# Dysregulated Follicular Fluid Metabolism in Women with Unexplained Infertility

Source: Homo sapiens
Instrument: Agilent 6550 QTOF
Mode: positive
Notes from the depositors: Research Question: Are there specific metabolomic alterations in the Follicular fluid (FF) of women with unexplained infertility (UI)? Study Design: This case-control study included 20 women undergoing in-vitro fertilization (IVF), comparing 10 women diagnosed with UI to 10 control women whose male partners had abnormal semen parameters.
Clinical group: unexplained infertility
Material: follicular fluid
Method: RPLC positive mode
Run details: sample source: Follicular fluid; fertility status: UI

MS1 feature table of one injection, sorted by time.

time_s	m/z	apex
547	407.7652	2.4e3
547	425.2849	2.2e3
547	754.9852	1.7e3
550	438.2951	6.2e3
550	998.6539	3.4e3
550	921.6823	3.3e3
550	743.4290	3.3e3
550	587.4107	3.2e3
550	732.5406	2.0e3
553	528.3241	7.2e3
553	540.3450	6.2e3
553	775.9805	4.4e3
553	685.4615	2.7e3
556	242.2461	1.5e4
556	534.2917	1.5e4
556	313.2714	1.2e4
556	282.2200	8.4e3
556	648.4617	6.5e3
556	353.3184	5.6e3
556	255.2088	4.9e3
556	528.8194	3.9e3
556	796.5413	3.7e3
556	408.3187	3.6e3
556	746.5225	2.8e3
556	614.4746	2.6e3
556	609.3920	1.7e3
558	352.3180	8.1e3
558	349.2710	6.9e3
558	576.2759	6.4e3
558	570.2595	5.9e3
558	492.3421	5.8e3
558	339.2863	5.8e3
558	485.2612	5.2e3
558	631.4368	4.3e3
558	365.3173	4.2e3
558	259.2400	3.6e3
558	572.2734	2.9e3
558	280.6534	2.8e3
558	319.1922	2.8e3
558	264.2382	2.8e3
